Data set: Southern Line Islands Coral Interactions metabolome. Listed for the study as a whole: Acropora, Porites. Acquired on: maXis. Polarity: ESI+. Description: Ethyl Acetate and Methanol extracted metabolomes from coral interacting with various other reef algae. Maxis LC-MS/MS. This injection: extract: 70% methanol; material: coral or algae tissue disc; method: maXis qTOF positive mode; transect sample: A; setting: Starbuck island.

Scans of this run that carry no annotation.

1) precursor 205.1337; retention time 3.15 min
100.0058 -- 102
102.9753 -- 384
106.9616 -- 359
116.9325 -- 452
120.9502 -- 999
134.0687 -- 367
136.9812 -- 282
138.9638 -- 862
142.9999 -- 341
146.9588 -- 316
153.0699 -- 384
164.9925 -- 350
192.9557 -- 435
194.9320 -- 145

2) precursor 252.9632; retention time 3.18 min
116.0003 -- 244
127.0019 -- 233
133.1049 -- 244
152.9518 -- 233
165.9039 -- 250
168.9764 -- 272
182.9965 -- 255
184.9530 -- 333
190.9510 -- 294
198.9265 -- 422
204.0849 -- 255
216.9417 -- 699
234.9502 -- 999
235.9492 -- 283

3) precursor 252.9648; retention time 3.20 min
101.9498 -- 338
102.9450 -- 388
118.9166 -- 266
120.0806 -- 338
120.9786 -- 266
144.9798 -- 266
156.9878 -- 316
177.8954 -- 345
182.9184 -- 345
183.0584 -- 295
198.9295 -- 532
216.9386 -- 288
234.9480 -- 999
237.0957 -- 316

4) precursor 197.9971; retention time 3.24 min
54.9509 -- 385
106.9575 -- 354
115.9681 -- 480
116.9303 -- 393
120.9522 -- 354
124.9957 -- 260
134.9413 -- 330
138.9543 -- 669
140.9600 -- 275
141.9594 -- 236
156.9639 -- 417
158.9708 -- 739
174.9732 -- 999
176.9781 -- 244

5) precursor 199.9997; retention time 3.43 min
116.9325 -- 310
116.9756 -- 280
117.9463 -- 401
120.9514 -- 530
122.9486 -- 295
138.9616 -- 885
140.9586 -- 999
150.9572 -- 318
153.0257 -- 295
156.9635 -- 825
158.9709 -- 356
168.9325 -- 401
174.9772 -- 386
176.9820 -- 462

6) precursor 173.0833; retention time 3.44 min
90.9041 -- 238
95.0472 -- 198
101.8836 -- 238
104.0628 -- 208
116.9325 -- 193
128.9631 -- 193
134.9429 -- 385
138.9497 -- 999
148.9489 -- 228
152.9592 -- 218
154.9819 -- 213
156.9638 -- 249
164.8674 -- 208
170.9641 -- 233

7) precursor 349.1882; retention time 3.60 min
88.0686 -- 222
112.0748 -- 172
123.0827 -- 186
161.0941 -- 168
175.0716 -- 190
176.1477 -- 165
197.9839 -- 175
262.8500 -- 218
271.0805 -- 165
273.0009 -- 161
300.8952 -- 204
304.0729 -- 197
331.1087 -- 165
349.1831 -- 999

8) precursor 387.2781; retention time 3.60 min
131.1010 -- 172
138.0595 -- 300
149.0290 -- 164
152.0694 -- 180
200.0899 -- 176
205.1316 -- 999
207.1386 -- 176
213.1106 -- 156
223.1544 -- 168
244.9657 -- 219
281.1773 -- 164
302.0771 -- 191
310.9941 -- 176
324.2561 -- 156

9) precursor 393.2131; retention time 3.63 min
149.0229 -- 497
205.1496 -- 194
210.9890 -- 258
211.0960 -- 181
239.0058 -- 208
261.0942 -- 212
289.1257 -- 190
302.8662 -- 194
312.8606 -- 190
322.9707 -- 199
335.2246 -- 199
353.1165 -- 212
354.8849 -- 221
393.2077 -- 999

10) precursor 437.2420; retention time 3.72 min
110.0717 -- 107
115.0548 -- 115
129.1056 -- 144
140.1465 -- 110
171.1334 -- 101
253.1512 -- 118
273.8535 -- 118
320.0233 -- 124
339.0256 -- 152
418.9326 -- 127
425.9030 -- 104
434.2240 -- 113
435.2474 -- 132
437.2367 -- 999

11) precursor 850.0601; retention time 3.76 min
168.0682 -- 217
213.0962 -- 288
289.6948 -- 123
302.9323 -- 282
359.0885 -- 182
492.0940 -- 200
575.3004 -- 212
608.7900 -- 159
647.6868 -- 276
769.2009 -- 135
808.0015 -- 999
808.9951 -- 159
809.9775 -- 147
824.2598 -- 165

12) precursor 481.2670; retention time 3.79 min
99.0607 -- 80
126.0571 -- 82
147.1182 -- 71
213.0641 -- 72
213.1396 -- 110
244.1285 -- 83
247.9371 -- 85
259.0241 -- 71
323.0817 -- 69
330.2437 -- 83
344.3969 -- 80
350.1830 -- 94
352.8997 -- 74
481.2629 -- 999

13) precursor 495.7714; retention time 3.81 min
120.0697 -- 982
199.1057 -- 809
205.1326 -- 930
346.6833 -- 844
353.8724 -- 861
357.6754 -- 879
372.0415 -- 896
387.8811 -- 948
390.2130 -- 775
400.8448 -- 775
411.7205 -- 879
442.1562 -- 964
478.6848 -- 999
493.2467 -- 948

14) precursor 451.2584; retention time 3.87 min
129.1011 -- 292
153.0479 -- 281
160.9149 -- 264
232.9159 -- 303
234.1599 -- 258
240.0886 -- 253
265.9765 -- 247
270.2849 -- 298
276.1110 -- 309
289.3595 -- 275
306.8838 -- 320
352.8662 -- 258
414.8362 -- 270
451.2548 -- 999

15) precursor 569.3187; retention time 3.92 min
117.9593 -- 93
295.1985 -- 87
303.0917 -- 72
327.0543 -- 99
332.8859 -- 95
336.9984 -- 80
386.9060 -- 70
391.2126 -- 85
446.9825 -- 83
467.7444 -- 102
501.8732 -- 70
512.7936 -- 104
567.0334 -- 80
569.3120 -- 999

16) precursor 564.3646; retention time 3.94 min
89.0558 -- 362
120.0589 -- 362
120.0807 -- 431
131.0715 -- 344
133.0851 -- 999
177.1345 -- 344
388.1519 -- 362
395.4797 -- 388
404.1793 -- 422
424.4706 -- 388
482.5117 -- 388
489.0259 -- 405
493.4460 -- 370
503.2965 -- 405

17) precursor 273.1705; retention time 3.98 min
121.0992 -- 493
158.1197 -- 613
161.1322 -- 453
170.0468 -- 506
185.1259 -- 493
194.9183 -- 466
195.0768 -- 599
198.9318 -- 679
221.9402 -- 559
228.9418 -- 519
231.9026 -- 559
231.9359 -- 626
234.9512 -- 999
234.9922 -- 480

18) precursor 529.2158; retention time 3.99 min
108.0472 -- 145
277.1307 -- 124
294.1189 -- 136
321.1234 -- 999
322.1277 -- 309
355.9463 -- 136
359.7981 -- 145
369.8339 -- 145
379.1353 -- 121
395.9827 -- 164
397.8820 -- 127
438.2135 -- 121
480.8781 -- 157
485.1912 -- 124

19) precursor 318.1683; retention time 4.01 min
96.0804 -- 147
105.0108 -- 160
123.0785 -- 144
125.0671 -- 157
135.0987 -- 167
143.1168 -- 154
162.9488 -- 157
196.1327 -- 140
203.0968 -- 207
205.1321 -- 999
206.1346 -- 174
213.1254 -- 150
241.1154 -- 187
300.2054 -- 154

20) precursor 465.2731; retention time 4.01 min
120.0524 -- 174
139.0366 -- 136
209.1373 -- 174
227.1445 -- 140
240.1861 -- 140
269.1574 -- 146
272.9388 -- 193
368.8776 -- 136
392.8442 -- 143
412.2922 -- 190
432.3391 -- 146
436.2047 -- 162
463.2380 -- 222
465.2695 -- 999

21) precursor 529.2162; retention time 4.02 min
136.0767 -- 265
195.9646 -- 271
249.1203 -- 301
264.1329 -- 319
265.1336 -- 650
293.1326 -- 277
321.1227 -- 999
415.3636 -- 343
427.8606 -- 271
456.1945 -- 283
466.1790 -- 295
484.1912 -- 265
485.1724 -- 367
485.1959 -- 271

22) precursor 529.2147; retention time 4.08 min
136.0760 -- 290
277.1360 -- 202
292.1425 -- 268
321.1226 -- 999
322.1260 -- 754
338.1493 -- 356
433.9544 -- 196
440.1943 -- 255
455.2064 -- 215
456.1858 -- 212
460.1777 -- 180
484.1773 -- 281
495.1384 -- 238
505.3302 -- 176

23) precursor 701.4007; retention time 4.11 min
129.1147 -- 133
228.0963 -- 136
316.0763 -- 146
334.8935 -- 126
395.1869 -- 156
416.0818 -- 143
436.0840 -- 150
462.9615 -- 170
486.2702 -- 150
499.0770 -- 153
514.8554 -- 146
619.4982 -- 170
699.3881 -- 136
701.3913 -- 999

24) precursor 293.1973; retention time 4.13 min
160.1322 -- 370
184.1157 -- 723
193.1218 -- 536
194.0838 -- 380
202.1296 -- 812
207.1313 -- 302
212.0964 -- 999
221.0959 -- 349
230.1069 -- 437
234.9769 -- 291
239.1068 -- 510
248.1111 -- 364
258.1250 -- 307
291.1703 -- 572

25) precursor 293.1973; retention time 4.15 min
114.0897 -- 196
156.1429 -- 211
171.0666 -- 224
175.1110 -- 176
184.1139 -- 194
193.1212 -- 597
194.0866 -- 679
195.0870 -- 186
211.1283 -- 557
212.0963 -- 910
230.1055 -- 999
239.1051 -- 358
248.1122 -- 591
257.1175 -- 554

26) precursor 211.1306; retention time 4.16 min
121.1232 -- 794
122.9515 -- 563
124.0053 -- 589
129.0648 -- 525
138.1227 -- 500
140.9581 -- 538
156.1063 -- 704
157.0552 -- 999
158.9767 -- 525
174.9847 -- 512
182.0715 -- 512
185.0945 -- 512
193.0802 -- 666
194.0859 -- 948

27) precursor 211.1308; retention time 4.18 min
117.9614 -- 493
118.9600 -- 481
125.9678 -- 715
152.0596 -- 567
157.1101 -- 617
168.9480 -- 691
170.0752 -- 679
171.0890 -- 567
175.0321 -- 506
175.0639 -- 999
176.9861 -- 518
185.9810 -- 518
186.1005 -- 703
206.0487 -- 592

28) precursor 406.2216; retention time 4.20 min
133.0820 -- 429
141.1023 -- 429
144.0800 -- 999
172.0641 -- 464
205.1354 -- 403
232.1207 -- 403
300.7192 -- 456
310.8539 -- 420
314.1330 -- 464
341.9930 -- 482
384.8689 -- 447
403.2130 -- 456
403.7230 -- 412
404.3313 -- 491

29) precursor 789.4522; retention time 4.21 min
133.0866 -- 401
154.0887 -- 275
203.0570 -- 299
344.1828 -- 291
353.0269 -- 307
357.1826 -- 307
485.9233 -- 354
527.3265 -- 275
534.2781 -- 307
586.7326 -- 315
667.3400 -- 354
694.5118 -- 291
696.1440 -- 338
789.4442 -- 999

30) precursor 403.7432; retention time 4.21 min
117.0574 -- 495
133.0853 -- 999
166.0912 -- 574
177.1141 -- 939
209.1257 -- 623
221.1106 -- 435
236.0887 -- 435
256.9718 -- 435
310.1279 -- 435
317.1740 -- 435
335.3634 -- 445
376.4309 -- 504
391.0786 -- 583
401.2297 -- 475

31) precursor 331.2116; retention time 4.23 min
97.0662 -- 180
100.9916 -- 207
106.9988 -- 214
109.1028 -- 180
141.0574 -- 180
142.0401 -- 176
157.0553 -- 218
189.0363 -- 188
212.0689 -- 168
222.8692 -- 184
254.9212 -- 176
269.1768 -- 157
300.1535 -- 161
331.2091 -- 999

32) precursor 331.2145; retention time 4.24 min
140.1464 -- 707
149.0995 -- 753
178.0654 -- 722
216.9221 -- 891
233.1954 -- 907
239.9545 -- 999
250.1012 -- 784
250.9391 -- 768
263.1179 -- 784
266.9706 -- 922
268.8764 -- 738
276.9184 -- 814
294.8735 -- 860
323.2284 -- 830

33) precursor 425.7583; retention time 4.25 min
101.0575 -- 487
120.0392 -- 597
133.0871 -- 634
144.0759 -- 634
171.1281 -- 500
177.1079 -- 999
188.0960 -- 634
199.0103 -- 573
232.9249 -- 634
241.0873 -- 560
318.8776 -- 707
343.9058 -- 743
383.0786 -- 500
423.1859 -- 524

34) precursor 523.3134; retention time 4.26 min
120.0806 -- 217
290.0064 -- 255
343.1901 -- 310
354.0485 -- 244
377.9886 -- 244
386.4699 -- 489
392.1932 -- 239
414.6982 -- 223
444.1464 -- 223
451.4934 -- 223
471.9201 -- 304
502.7516 -- 293
518.2477 -- 223
523.3100 -- 999

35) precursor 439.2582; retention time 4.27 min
66.9084 -- 320
133.0877 -- 999
177.1132 -- 320
185.1134 -- 320
219.1233 -- 328
332.8566 -- 392
342.2469 -- 376
342.9063 -- 344
374.8685 -- 368
396.8660 -- 328
398.9503 -- 352
400.1837 -- 384
436.7198 -- 448
437.2357 -- 328

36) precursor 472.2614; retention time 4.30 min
155.0810 -- 76
166.0888 -- 79
177.1147 -- 107
188.1000 -- 79
189.1019 -- 83
298.1464 -- 74
367.1896 -- 71
370.9022 -- 80
430.8873 -- 70
449.8271 -- 86
469.2448 -- 79
469.7466 -- 83
470.2496 -- 142
472.2547 -- 999

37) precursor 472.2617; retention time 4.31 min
133.0853 -- 184
155.1033 -- 103
166.0899 -- 240
177.1157 -- 149
289.1844 -- 96
295.8860 -- 93
305.8977 -- 98
358.4173 -- 94
394.8701 -- 105
412.8682 -- 136
413.2668 -- 117
435.5103 -- 105
470.2397 -- 117
472.2551 -- 999

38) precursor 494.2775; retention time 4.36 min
102.0685 -- 224
126.0996 -- 232
133.0836 -- 323
144.0757 -- 257
167.1445 -- 211
177.1120 -- 402
189.0991 -- 211
199.1255 -- 253
321.3632 -- 236
354.8129 -- 228
440.3459 -- 257
491.2963 -- 270
491.7936 -- 249
494.2718 -- 999

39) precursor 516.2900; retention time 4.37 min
144.0764 -- 943
166.0900 -- 999
177.1132 -- 488
183.1581 -- 566
210.1169 -- 522
352.1747 -- 488
370.1781 -- 488
379.0303 -- 477
416.2114 -- 477
422.8481 -- 533
432.1317 -- 488
453.8335 -- 555
456.0368 -- 544
456.8490 -- 511

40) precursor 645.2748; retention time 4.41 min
120.0806 -- 251
129.1032 -- 257
253.7117 -- 268
271.1493 -- 218
282.1393 -- 229
395.1508 -- 234
455.7434 -- 273
460.8777 -- 268
494.8569 -- 223
500.2421 -- 218
555.1852 -- 296
578.7469 -- 246
581.2667 -- 999
582.2863 -- 251

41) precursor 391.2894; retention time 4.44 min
135.1217 -- 207
149.0222 -- 999
217.8875 -- 186
233.1223 -- 212
241.0069 -- 224
251.8858 -- 229
252.1354 -- 199
273.1193 -- 186
274.8785 -- 195
324.2596 -- 199
361.2601 -- 186
373.2209 -- 203
373.2901 -- 190
389.2124 -- 326

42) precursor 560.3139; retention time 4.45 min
133.0842 -- 383
155.0884 -- 451
177.1112 -- 338
204.1104 -- 368
256.1555 -- 338
271.1296 -- 451
350.8536 -- 346
449.8565 -- 368
465.8261 -- 338
540.2520 -- 360
552.7961 -- 481
557.7722 -- 428
558.7880 -- 406
560.3104 -- 999

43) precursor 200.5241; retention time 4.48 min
102.9915 -- 309
106.9919 -- 500
116.9325 -- 315
121.9548 -- 381
123.1189 -- 342
134.0688 -- 322
140.9416 -- 302
142.9620 -- 329
158.9609 -- 355
160.9755 -- 322
162.9919 -- 355
171.1291 -- 460
176.0949 -- 401
176.9795 -- 999

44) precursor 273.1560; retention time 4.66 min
119.0729 -- 692
132.0554 -- 482
149.1482 -- 535
160.1332 -- 508
161.0300 -- 482
161.1371 -- 491
163.1316 -- 430
176.1444 -- 999
198.9377 -- 403
207.9214 -- 464
209.9468 -- 412
234.9461 -- 666
246.1198 -- 430
254.1909 -- 526

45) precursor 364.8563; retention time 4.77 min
123.0829 -- 195
140.1430 -- 999
165.1231 -- 191
178.1240 -- 200
237.1052 -- 195
260.0953 -- 241
262.9148 -- 186
291.1228 -- 195
304.8407 -- 218
305.2335 -- 245
307.1524 -- 223
319.1445 -- 236
362.1994 -- 218
363.2911 -- 227

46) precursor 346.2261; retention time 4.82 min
47.0471 -- 123
102.0528 -- 138
116.0862 -- 135
153.0283 -- 132
174.0806 -- 348
178.0735 -- 146
181.0071 -- 160
230.1384 -- 999
235.1265 -- 138
260.9306 -- 140
268.8897 -- 129
286.1977 -- 202
287.2063 -- 129
289.9084 -- 126

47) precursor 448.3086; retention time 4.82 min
93.0842 -- 653
130.0663 -- 589
195.1129 -- 564
209.1115 -- 577
227.1745 -- 641
264.9422 -- 717
308.9166 -- 807
319.2441 -- 999
332.8643 -- 653
337.2762 -- 551
346.1725 -- 615
388.2149 -- 641
394.8390 -- 551
394.8745 -- 615

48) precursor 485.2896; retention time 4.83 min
158.0922 -- 262
185.1137 -- 242
287.1632 -- 257
339.2723 -- 262
368.6827 -- 262
371.1595 -- 348
385.0684 -- 267
401.0446 -- 247
412.2906 -- 999
413.2892 -- 338
429.4595 -- 257
430.2918 -- 323
431.2886 -- 278
454.2615 -- 525

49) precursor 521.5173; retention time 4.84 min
218.0729 -- 401
331.9896 -- 425
392.4497 -- 409
398.4856 -- 417
427.9016 -- 417
442.4845 -- 999
451.4963 -- 551
454.2834 -- 472
486.3140 -- 425
498.5038 -- 708
503.4796 -- 503
507.4989 -- 440
507.9150 -- 417
508.5028 -- 488

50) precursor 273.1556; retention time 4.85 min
140.0593 -- 385
147.1183 -- 371
173.1048 -- 450
177.9274 -- 392
182.0797 -- 378
187.0385 -- 421
198.0793 -- 400
205.1441 -- 378
207.7895 -- 378
214.1522 -- 421
225.0853 -- 500
231.1454 -- 421
238.0623 -- 407
244.1303 -- 999

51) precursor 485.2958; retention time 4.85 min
175.1454 -- 407
231.9874 -- 400
305.1152 -- 392
337.2558 -- 830
365.8409 -- 400
412.2876 -- 999
413.2889 -- 507
418.3543 -- 423
428.8512 -- 622
430.3020 -- 615
431.2920 -- 715
445.9312 -- 400
470.2874 -- 515
483.5878 -- 461

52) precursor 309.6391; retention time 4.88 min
107.0935 -- 711
132.0943 -- 779
136.0674 -- 711
142.0401 -- 711
142.9501 -- 796
170.9459 -- 779
189.1211 -- 745
216.9398 -- 762
241.9318 -- 863
244.9939 -- 982
261.1555 -- 762
276.9199 -- 999
284.1471 -- 796
285.1160 -- 914

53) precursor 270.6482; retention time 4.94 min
105.0712 -- 490
121.1013 -- 426
131.0851 -- 481
136.0673 -- 453
150.0148 -- 472
182.0501 -- 426
195.9171 -- 500
201.1132 -- 444
213.1339 -- 583
220.9745 -- 472
231.1332 -- 481
244.1272 -- 999
246.0658 -- 527
253.1289 -- 518

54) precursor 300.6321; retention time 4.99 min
128.0719 -- 933
182.0931 -- 737
188.9187 -- 917
203.0656 -- 737
218.7671 -- 737
220.1116 -- 884
225.1152 -- 704
229.0291 -- 753
239.1169 -- 901
242.9422 -- 835
244.1286 -- 933
255.0802 -- 720
259.1108 -- 753
263.7319 -- 999

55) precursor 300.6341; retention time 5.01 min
95.0841 -- 830
106.9987 -- 728
113.9855 -- 745
153.0543 -- 796
169.0541 -- 796
176.9146 -- 779
184.1156 -- 728
184.9808 -- 813
203.0683 -- 999
212.9276 -- 813
244.1320 -- 898
251.9048 -- 796
253.1352 -- 813
274.9479 -- 796

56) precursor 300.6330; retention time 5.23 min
84.0201 -- 479
92.9017 -- 520
135.0531 -- 775
143.1261 -- 571
147.1278 -- 530
196.9099 -- 540
206.1429 -- 489
212.1122 -- 581
233.1210 -- 999
235.1251 -- 591
253.1382 -- 948
255.7447 -- 510
271.1427 -- 489
277.0739 -- 489

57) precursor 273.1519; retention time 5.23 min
107.0870 -- 999
111.1181 -- 641
119.0881 -- 988
123.0849 -- 599
172.1266 -- 547
195.9336 -- 652
197.0898 -- 579
208.1035 -- 599
214.0355 -- 558
226.1194 -- 568
235.1260 -- 547
244.1332 -- 547
261.1199 -- 589
267.0517 -- 568

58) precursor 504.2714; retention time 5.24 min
124.0783 -- 180
135.0800 -- 225
140.1393 -- 222
180.1055 -- 210
183.1041 -- 184
317.1950 -- 192
324.8943 -- 195
385.1927 -- 188
410.0622 -- 180
412.8519 -- 203
445.8592 -- 192
468.2347 -- 218
484.2221 -- 184
504.2655 -- 999

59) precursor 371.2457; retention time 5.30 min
117.0530 -- 231
155.9198 -- 263
164.9184 -- 236
169.9583 -- 236
179.0653 -- 285
181.0148 -- 220
197.0803 -- 285
204.1047 -- 247
247.9590 -- 220
263.2114 -- 483
266.1483 -- 231
329.1906 -- 387
341.2606 -- 231
371.2410 -- 999

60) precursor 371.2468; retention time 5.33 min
135.0823 -- 666
146.0867 -- 742
159.0444 -- 802
164.9337 -- 893
179.1399 -- 696
199.1394 -- 817
201.0785 -- 681
219.0895 -- 696
220.1018 -- 772
237.1083 -- 742
252.9071 -- 847
293.2283 -- 908
329.2209 -- 999
360.9311 -- 681
